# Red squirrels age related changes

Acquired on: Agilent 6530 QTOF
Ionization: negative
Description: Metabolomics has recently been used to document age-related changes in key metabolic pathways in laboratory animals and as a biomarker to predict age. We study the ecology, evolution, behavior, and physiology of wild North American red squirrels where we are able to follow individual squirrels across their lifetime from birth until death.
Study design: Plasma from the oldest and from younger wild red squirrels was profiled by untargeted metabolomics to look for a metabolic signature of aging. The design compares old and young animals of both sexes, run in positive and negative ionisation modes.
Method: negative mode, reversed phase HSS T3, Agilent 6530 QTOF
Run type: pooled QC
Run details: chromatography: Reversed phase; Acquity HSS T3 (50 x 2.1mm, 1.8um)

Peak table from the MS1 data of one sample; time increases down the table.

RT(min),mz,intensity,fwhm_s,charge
22.96,475.292,1.5e3,4,-
22.96,217.032,1.4e3,2,-
22.96,385.256,1.4e3,4,-
22.96,728.602,1.4e3,4,-
22.96,412.208,1.3e3,2,-
22.97,393.284,9.5e3,3,1
22.97,134.894,9.1e3,10,1
22.97,669.579,7.8e3,3,1
22.97,665.429,7.8e3,5,1
22.97,905.826,7.5e3,3,1
22.97,662.544,4.1e3,3,-
22.97,994.714,3.2e3,4,1
22.97,416.143,2.9e3,4,-
22.97,758.459,2.0e3,5,1
22.97,810.427,1.8e3,4,1
22.97,197.809,1.8e3,2,-
22.97,950.664,1.6e3,3,-
22.97,998.683,1.4e3,3,-
22.97,487.305,1.3e3,6,-
22.97,326.189,1.3e3,5,-
22.98,508.340,5.5e3,4,1
22.98,900.636,5.1e3,3,-
22.98,153.868,4.4e3,3,-
22.98,155.866,3.3e3,3,-
22.98,748.449,3.3e3,4,1
22.98,435.185,3.0e3,6,-
22.98,757.525,1.7e3,3,-
22.98,968.625,1.7e3,3,-
22.98,508.126,1.4e3,3,-
22.99,755.523,6.5e3,3,-
22.99,710.461,4.2e3,5,-
23.00,586.366,7.1e3,4,1
23.00,664.394,4.7e3,2,-
23.00,696.439,2.4e3,4,1
23.00,634.427,2.2e3,3,-
23.00,396.198,1.9e3,6,-
23.00,693.456,1.7e3,4,-
23.01,431.185,3.7e3,5,-
23.01,399.249,3.4e3,3,-
23.01,740.467,2.3e3,3,-
